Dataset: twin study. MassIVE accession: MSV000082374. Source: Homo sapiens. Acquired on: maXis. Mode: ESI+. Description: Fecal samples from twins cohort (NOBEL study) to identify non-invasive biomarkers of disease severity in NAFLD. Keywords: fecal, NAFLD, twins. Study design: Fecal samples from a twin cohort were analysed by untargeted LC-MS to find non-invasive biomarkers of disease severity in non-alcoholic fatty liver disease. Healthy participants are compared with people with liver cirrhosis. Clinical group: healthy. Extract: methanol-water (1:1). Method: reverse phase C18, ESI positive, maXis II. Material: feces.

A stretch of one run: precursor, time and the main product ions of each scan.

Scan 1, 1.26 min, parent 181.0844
- 82.0637 67
- 90.9515 76
- 120.0815 64
- 122.0624 91
- 123.0779 79
- 123.1210 73
- 132.0597 94
- 145.0495 100
- 152.0721 64
- 153.1017 76
- 158.9982 91
- 159.0855 76
- 163.0921 79
- 163.1444 70

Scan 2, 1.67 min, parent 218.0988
- 104.0318 20
- 113.0353 55
- 115.0751 13
- 122.0403 84
- 138.0545 10
- 152.0572 13
- 161.0648 64
- 170.0693 100
- 172.0705 10
- 179.0272 12
- 179.0777 13
- 189.0447 12
- 207.0524 32
- 218.0999 13

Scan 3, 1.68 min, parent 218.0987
- 84.9590 9
- 98.0193 9
- 104.0357 10
- 113.0361 100
- 121.0554 7
- 122.0417 94
- 161.0163 11
- 161.0645 70
- 170.0693 70
- 179.0620 9
- 189.0438 37
- 195.0560 8
- 207.0563 42
- 208.0572 7

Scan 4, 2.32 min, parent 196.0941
- 83.0093 6
- 95.0879 5
- 109.0391 5
- 121.0655 5
- 137.0233 6
- 137.0476 5
- 146.0569 6
- 155.9682 4
- 165.0980 6
- 176.0818 5
- 190.0794 4
- 192.0226 5
- 193.0670 7
- 196.0967 100

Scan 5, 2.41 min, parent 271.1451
- 86.0972 12
- 140.1151 13
- 154.0666 10
- 179.1197 10
- 185.0996 18
- 191.0716 21
- 195.0757 10
- 226.0685 10
- 247.0957 13
- 252.1786 10
- 254.1481 11
- 268.0263 14
- 269.1857 13
- 271.1461 100

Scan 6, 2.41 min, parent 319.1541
- 103.0548 5
- 119.0901 4
- 120.0812 5
- 121.0625 12
- 124.0761 5
- 136.0737 7
- 145.0664 4
- 149.0599 11
- 186.0911 100
- 187.0949 5
- 255.1011 4
- 261.1255 6
- 317.1517 5
- 317.1887 8

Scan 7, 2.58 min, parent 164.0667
- 123.0445 1
- 124.0536 1
- 130.0535 1
- 138.0691 1
- 164.0667 100

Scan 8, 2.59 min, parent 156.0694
- 91.0538 1
- 102.0383 1
- 109.0501 1
- 114.0399 1
- 115.0458 2
- 116.0527 2
- 121.0488 1
- 122.0540 2
- 123.0621 1
- 130.0687 3
- 156.0698 100

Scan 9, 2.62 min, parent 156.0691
- 84.0833 2
- 91.0551 2
- 98.1010 2
- 110.0714 2
- 116.0550 3
- 118.0699 2
- 121.0448 2
- 122.0150 2
- 122.0537 3
- 128.0022 3
- 129.0708 2
- 139.1081 2
- 150.9677 2
- 156.0682 100

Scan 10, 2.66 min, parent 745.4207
- 86.0956 5
- 116.0671 7
- 124.1116 6
- 206.1197 5
- 210.1085 5
- 258.1093 5
- 329.1728 5
- 428.2249 5
- 456.1529 6
- 613.3323 5
- 671.8729 5
- 742.3879 12
- 742.4535 6
- 745.4194 100

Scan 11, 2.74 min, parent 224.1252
- 86.0966 11
- 93.0702 15
- 105.0685 10
- 131.0878 11
- 135.1112 11
- 137.0562 15
- 149.0131 13
- 157.0724 11
- 179.1071 15
- 183.0720 11
- 188.0722 13
- 190.0976 10
- 201.0630 11
- 224.1271 100

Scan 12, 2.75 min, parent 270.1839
- 105.0662 43
- 107.0829 41
- 119.0802 49
- 133.0985 43
- 142.0252 76
- 150.0553 40
- 159.1101 40
- 164.1435 39
- 165.0711 62
- 215.0361 39
- 233.0960 39
- 234.1046 41
- 253.1644 100
- 255.2119 51

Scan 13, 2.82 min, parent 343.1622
- 105.0446 15
- 148.0789 16
- 169.0740 16
- 181.0853 18
- 187.1461 20
- 205.1032 18
- 228.1858 16
- 240.0641 17
- 254.1660 15
- 259.0813 25
- 270.1558 15
- 341.1496 16
- 341.2017 27
- 343.1623 100

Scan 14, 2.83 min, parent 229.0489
- 120.0826 16
- 125.0671 14
- 128.0608 16
- 136.0722 19
- 157.0641 50
- 159.0451 12
- 165.1053 16
- 168.1363 16
- 173.0592 17
- 185.0616 16
- 198.1466 14
- 216.1205 14
- 227.0593 18
- 229.0484 100

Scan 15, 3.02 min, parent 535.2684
- 232.0990 10
- 245.1076 11
- 247.1266 10
- 260.0962 8
- 278.1013 7
- 293.1279 18
- 334.1361 9
- 335.1426 15
- 336.1491 9
- 409.1759 10
- 410.1873 79
- 411.1884 16
- 533.2639 9
- 535.2711 100

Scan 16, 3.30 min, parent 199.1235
- 80.0511 11
- 82.0647 10
- 98.9809 15
- 116.9878 11
- 125.0649 12
- 128.0631 10
- 135.0001 10
- 135.0762 22
- 163.1169 16
- 164.1167 18
- 173.9838 9
- 181.1198 10
- 193.0369 14
- 199.1247 100

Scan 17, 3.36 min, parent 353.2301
- 80.0555 8
- 115.0585 7
- 128.0587 7
- 144.0840 10
- 153.0651 9
- 154.1212 8
- 157.0680 7
- 159.1189 6
- 195.1407 7
- 205.1292 6
- 247.0951 7
- 296.2312 7
- 351.2167 11
- 353.2268 100

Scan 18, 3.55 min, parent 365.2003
- 79.0529 5
- 103.0520 4
- 105.0694 65
- 106.0710 7
- 122.0847 1
- 131.0727 1
- 167.0740 1
- 244.0939 1
- 256.0749 1
- 261.1392 3
- 295.0960 2
- 332.2956 1
- 363.2966 2
- 365.2008 100

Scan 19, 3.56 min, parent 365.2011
- 79.0543 12
- 95.0489 4
- 97.0282 3
- 103.0556 10
- 105.0687 78
- 106.0725 6
- 129.0667 3
- 168.0728 3
- 191.1759 3
- 202.1286 3
- 251.1718 6
- 261.1396 6
- 363.3163 3
- 365.2007 100

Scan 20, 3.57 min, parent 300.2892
- 81.0692 15
- 84.0780 15
- 95.0847 28
- 97.0629 24
- 97.1055 19
- 107.0854 15
- 110.9952 15
- 111.0785 15
- 135.0498 17
- 161.1328 18
- 179.1513 16
- 181.1541 16
- 265.2527 26
- 300.2852 100

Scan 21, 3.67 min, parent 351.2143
- 93.0702 11
- 95.0838 17
- 119.0841 11
- 160.1083 10
- 169.1282 10
- 170.0821 15
- 171.0971 11
- 189.0392 11
- 249.2175 11
- 258.1576 16
- 294.1626 11
- 334.1976 11
- 340.2492 15
- 351.2129 100

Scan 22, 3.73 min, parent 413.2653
- 93.0741 19
- 117.0671 16
- 132.0800 24
- 135.1219 11
- 143.0795 17
- 239.1788 13
- 289.1711 11
- 351.1965 13
- 358.2821 11
- 397.3000 12
- 397.3308 14
- 411.2566 20
- 411.3619 23
- 413.2654 100

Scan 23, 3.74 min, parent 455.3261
- 91.0529 5
- 93.0706 11
- 109.0761 6
- 109.1003 6
- 133.0987 6
- 145.1033 6
- 147.1102 5
- 214.1729 8
- 339.2420 7
- 399.3173 6
- 435.2478 5
- 437.3204 11
- 453.2923 6
- 455.3244 100

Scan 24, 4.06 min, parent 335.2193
- 81.0678 7
- 109.0990 10
- 119.0600 6
- 130.0484 5
- 151.0762 9
- 176.1439 5
- 202.1645 9
- 217.1127 5
- 218.1490 6
- 295.1847 6
- 302.1888 6
- 314.1465 8
- 332.3431 5
- 335.2195 100

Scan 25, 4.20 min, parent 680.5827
- 95.0850 4
- 226.2525 2
- 240.2683 6
- 252.2684 4
- 270.2788 39
- 271.2828 7
- 288.2894 100
- 289.2935 20

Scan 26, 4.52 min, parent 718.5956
- 125.0943 3
- 166.0503 5
- 254.2821 7
- 266.2812 7
- 282.2861 6
- 284.2952 35
- 285.2952 10
- 300.2936 4
- 302.3056 100
- 303.3078 18
- 338.2701 4
- 356.2804 7
- 402.3466 4
- 420.2890 6

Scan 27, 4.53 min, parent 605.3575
- 133.0311 17
- 133.0611 56
- 150.0592 12
- 173.0549 47
- 179.0392 24
- 190.0818 100
- 256.2624 50
- 308.2601 21
- 365.2789 21
- 388.2869 31
- 398.2717 11
- 416.2852 41
- 417.2850 11
- 529.3065 11

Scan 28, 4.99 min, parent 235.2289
- 90.0799 14
- 91.0883 16
- 91.1031 16
- 97.0842 19
- 104.0998 15
- 108.0787 13
- 122.0977 15
- 138.1261 13
- 164.1463 20
- 165.1513 16
- 176.1520 14
- 190.1586 24
- 193.1831 14
- 235.2292 100

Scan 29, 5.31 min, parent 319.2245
- 109.1001 7
- 142.0788 4
- 148.1151 7
- 159.0815 5
- 159.0985 5
- 161.0846 5
- 161.1313 5
- 198.1218 7
- 199.1484 4
- 201.0643 6
- 207.1377 4
- 217.1597 5
- 317.2935 4
- 319.2270 100

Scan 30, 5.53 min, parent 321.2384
- 95.0834 7
- 99.0766 7
- 109.1025 19
- 146.0927 7
- 158.0158 7
- 167.1478 8
- 169.1759 8
- 169.9287 9
- 185.1591 7
- 247.2457 7
- 249.1787 7
- 273.2276 9
- 303.1421 10
- 321.2425 100

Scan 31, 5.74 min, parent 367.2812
- 106.0484 17
- 111.0765 10
- 114.1341 11
- 129.0728 11
- 137.0942 11
- 141.0254 10
- 165.0885 14
- 179.1854 10
- 269.2117 10
- 349.7630 18
- 352.3587 16
- 365.2608 22
- 365.3585 16
- 367.2819 100

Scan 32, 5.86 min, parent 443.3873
- 109.1014 48
- 121.0981 60
- 127.1162 65
- 133.1022 48
- 149.0938 65
- 161.1295 50
- 171.1195 92
- 175.1455 95
- 185.1281 45
- 357.2815 71
- 425.3757 100
- 426.3815 82
- 441.3394 73
- 443.3920 96

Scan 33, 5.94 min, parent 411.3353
- 122.0780 3
- 171.0869 3
- 172.1015 3
- 184.0999 4
- 185.1092 24
- 197.1098 5
- 198.1127 3
- 209.1092 3
- 212.1101 3
- 229.1332 15
- 276.2597 6
- 367.3076 15
- 368.3136 3
- 411.3365 100

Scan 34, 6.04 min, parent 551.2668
- 377.1760 5
- 391.1905 7
- 406.2149 5
- 407.2246 7
- 421.2025 5
- 430.1780 6
- 431.1860 12
- 435.2175 7
- 445.2018 15
- 460.2253 25
- 461.2303 9
- 463.2133 6
- 533.2584 11
- 551.2663 100

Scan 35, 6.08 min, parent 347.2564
- 95.0902 6
- 125.0986 11
- 137.0585 5
- 149.0982 8
- 150.1149 8
- 233.2101 10
- 235.1801 9
- 279.2814 7
- 305.7206 7
- 327.1875 6
- 344.7849 6
- 345.2337 7
- 345.3293 10
- 347.2524 100

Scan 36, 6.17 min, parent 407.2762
- 81.0692 10
- 84.0453 9
- 86.0974 16
- 105.0659 9
- 127.0353 8
- 145.1299 15
- 169.1491 7
- 177.1283 9
- 185.1067 8
- 310.2091 8
- 328.2681 8
- 405.3203 12
- 405.3603 14
- 407.2731 100

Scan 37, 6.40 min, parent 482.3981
- 119.0727 4
- 158.0963 2
- 282.2214 4
- 308.2361 3
- 310.2150 4
- 336.2315 6
- 435.3863 8
- 436.3920 5
- 464.3881 100
- 465.3906 34
- 466.3971 5
- 482.3996 100

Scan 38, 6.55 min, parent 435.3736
- 97.1006 1
- 111.1164 1
- 115.0507 1
- 144.0822 2
- 158.0991 1
- 170.0856 2
- 175.0849 1
- 183.0921 2
- 184.0981 1
- 185.1077 50
- 186.1099 7
- 433.3761 1
- 435.3745 100

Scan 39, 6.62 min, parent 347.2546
- 345.2393 13
- 347.2544 100

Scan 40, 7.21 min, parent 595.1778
- 450.0882 10
- 463.0940 13
- 464.1056 30
- 465.1059 16
- 466.1077 13
- 478.1204 27
- 479.1259 23
- 481.1275 20
- 493.1083 11
- 494.1526 100
- 495.1593 39
- 496.1517 38
- 497.1532 10
- 595.1750 82

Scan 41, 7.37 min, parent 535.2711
- 282.2783 26
- 389.1754 16
- 403.1851 12
- 405.2100 15
- 406.2094 17
- 419.2232 17
- 433.2373 10
- 434.2450 13
- 435.2491 24
- 436.2562 11
- 447.2141 28
- 448.2240 11
- 507.2733 17
- 535.2709 100

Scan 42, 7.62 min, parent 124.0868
- 82.0716 8
- 124.0862 100

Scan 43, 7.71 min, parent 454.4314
- 178.1577 5
- 224.2365 6
- 236.2370 100
- 237.2396 13
- 254.2460 20
- 255.2529 3
- 264.2688 9
- 406.4059 3
- 418.4056 8
- 419.3993 4
- 436.4142 32
- 437.4158 5
- 451.4088 12
- 452.4070 7

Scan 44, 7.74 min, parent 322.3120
- 80.0515 5
- 81.0690 11
- 82.0652 7
- 110.0935 9
- 114.0904 7
- 122.0902 9
- 123.1026 5
- 140.1485 6
- 157.0836 7
- 179.0999 7
- 231.1467 6
- 294.3180 6
- 304.3066 6
- 322.3086 100

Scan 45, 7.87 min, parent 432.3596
- 135.0793 12
- 151.0739 21
- 152.0816 18
- 163.0757 5
- 163.1100 4
- 164.0829 36
- 176.0806 7
- 189.0904 19
- 191.1064 100
- 192.1103 9
- 203.1075 5
- 414.3448 10
- 415.3578 4
- 432.3590 20

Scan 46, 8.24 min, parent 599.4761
- 100.0761 8
- 136.0750 6
- 145.1026 5
- 168.0986 4
- 196.0960 30
- 197.1033 4
- 214.1063 100
- 215.1101 8
- 279.2301 6
- 280.2317 5
- 386.3802 4
- 500.4106 4
- 597.4686 5
- 599.4753 17

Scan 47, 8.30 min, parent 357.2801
- 81.0699 18
- 119.0904 9
- 121.1017 10
- 135.1158 12
- 147.1169 10
- 149.0962 10
- 149.1336 17
- 159.1158 12
- 175.1503 16
- 187.1485 11
- 215.1768 18
- 221.1513 18
- 247.1775 13
- 357.2762 100

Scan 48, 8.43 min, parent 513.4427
- 142.0268 4
- 151.0902 3
- 437.3939 6
- 438.3915 3
- 451.4049 5
- 452.4119 4
- 453.4065 2
- 481.4145 23
- 496.4221 3
- 496.4767 6
- 497.4728 2
- 510.4901 6
- 511.4305 6
- 513.4409 100

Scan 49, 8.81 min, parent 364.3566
- 82.0630 7
- 85.0705 8
- 114.0941 14
- 123.0413 8
- 139.0772 8
- 160.0845 8
- 181.0815 9
- 235.1494 8
- 305.2575 6
- 322.8904 8
- 332.1198 6
- 347.3259 8
- 362.3027 6
- 364.3579 100

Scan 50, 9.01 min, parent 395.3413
- 121.0746 3
- 149.1067 2
- 183.0898 2
- 184.0976 2
- 197.1065 4
- 198.1132 3
- 199.1219 29
- 200.1274 3
- 211.1211 4
- 212.1246 2
- 225.1355 4
- 317.2823 3
- 380.3176 3
- 395.3392 100

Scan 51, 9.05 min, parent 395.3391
- 120.0781 1
- 121.0756 2
- 135.0904 1
- 184.0980 1
- 185.1055 2
- 197.1053 1
- 198.1133 2
- 199.1212 19
- 200.1237 2
- 211.1208 2
- 212.1302 1
- 225.1365 1
- 380.3145 1
- 395.3397 100

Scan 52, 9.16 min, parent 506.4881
- 81.0683 8
- 96.0750 9
- 133.1038 9
- 149.0616 9
- 165.0887 9
- 176.0554 8
- 209.0814 8
- 264.2677 100
- 265.2833 12
- 282.2810 31
- 473.4137 9
- 488.4449 9
- 488.4828 10
- 504.4415 18

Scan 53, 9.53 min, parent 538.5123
- 82.0622 4
- 95.0838 2
- 236.2343 6
- 252.2698 9
- 253.2900 2
- 256.2609 3
- 264.2658 100
- 265.2719 17
- 282.2773 14
- 490.4858 3
- 502.4964 3
- 520.5000 26
- 521.5133 6

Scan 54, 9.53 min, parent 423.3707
- 99.0716 6
- 176.1229 6
- 193.0706 5
- 196.1135 6
- 197.1125 8
- 211.1180 12
- 212.1439 6
- 213.1355 7
- 214.1436 7
- 225.1375 9
- 269.2026 5
- 345.3414 5
- 420.3626 6
- 423.3703 100

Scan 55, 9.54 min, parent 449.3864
- 109.0756 4
- 156.0907 3
- 163.1257 4
- 189.1331 3
- 197.1092 6
- 205.1540 3
- 210.1146 5
- 211.1215 10
- 212.1300 10
- 213.1393 12
- 225.1349 9
- 299.2672 4
- 325.2633 12
- 449.3862 100

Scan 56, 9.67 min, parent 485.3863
- 129.0676 5
- 147.0887 6
- 156.0755 11
- 197.1062 7
- 209.1057 9
- 211.1210 5
- 225.1413 5
- 273.1389 15
- 275.1503 24
- 276.1549 6
- 289.1604 5
- 329.3019 6
- 407.3333 5
- 485.3839 100

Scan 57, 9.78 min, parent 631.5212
- 125.0160 1
- 187.1404 1
- 264.2329 2
- 319.2239 2
- 321.2405 2
- 323.2611 3
- 324.1488 1
- 614.2953 1
- 628.4929 4
- 629.5064 53
- 631.5227 100

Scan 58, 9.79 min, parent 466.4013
- 109.1038 5
- 117.0717 5
- 123.0907 7
- 125.1326 7
- 135.0780 4
- 175.1059 4
- 189.1626 5
- 299.2478 6
- 325.2649 7
- 330.2308 4
- 339.2778 5
- 342.2732 5
- 450.4031 5
- 466.3975 100

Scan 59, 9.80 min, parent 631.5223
- 153.0532 3
- 155.1318 3
- 167.0661 3
- 261.1333 6
- 319.2232 4
- 332.2641 3
- 497.3995 3
- 515.4157 3
- 599.4531 4
- 627.4976 4
- 628.5000 5
- 629.4177 3
- 629.5039 41
- 631.5258 100

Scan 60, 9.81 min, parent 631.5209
- 82.0602 3
- 118.0789 3
- 124.0825 3
- 175.0762 2
- 218.0955 3
- 265.2705 3
- 319.2303 3
- 321.2481 4
- 479.3973 3
- 490.3524 3
- 628.4753 3
- 628.5089 3
- 629.5061 48
- 631.5231 100

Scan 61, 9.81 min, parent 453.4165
- 86.0584 2
- 95.0826 4
- 123.0893 3
- 128.1533 2
- 157.1009 4
- 171.1136 2
- 176.1250 3
- 271.2561 2
- 299.2459 5
- 325.2631 5
- 400.3916 2
- 437.3843 4
- 451.4189 2
- 453.4174 100

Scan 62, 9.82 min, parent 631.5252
- 125.0565 2
- 130.0650 2
- 149.1301 2
- 201.1060 3
- 237.1330 2
- 259.2400 2
- 311.1477 2
- 321.2343 5
- 323.2567 3
- 329.3166 2
- 628.5150 3
- 628.5877 3
- 629.5098 33
- 631.5223 100

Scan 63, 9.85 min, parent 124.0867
- 123.0788 9
- 123.1128 12
- 123.9613 17
- 124.0872 100

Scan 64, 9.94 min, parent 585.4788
- 153.1236 8
- 163.1493 8
- 223.1247 10
- 245.2304 8
- 273.1396 7
- 276.1529 13
- 280.3016 10
- 305.2913 15
- 457.4550 8
- 512.4073 37
- 513.4021 17
- 582.4779 36
- 583.4850 35
- 585.4826 100

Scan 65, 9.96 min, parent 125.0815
- 83.0593 22
- 125.0802 100

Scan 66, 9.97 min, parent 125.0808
- 83.0615 16
- 107.0547 14
- 125.0811 100

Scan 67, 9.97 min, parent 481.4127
- 95.0842 5
- 137.0658 4
- 151.0794 4
- 163.0850 4
- 324.2628 3
- 325.2624 10
- 326.2721 3
- 341.1678 3
- 421.3613 9
- 435.4064 4
- 478.4033 6
- 478.4453 7
- 479.4391 31
- 481.4104 100
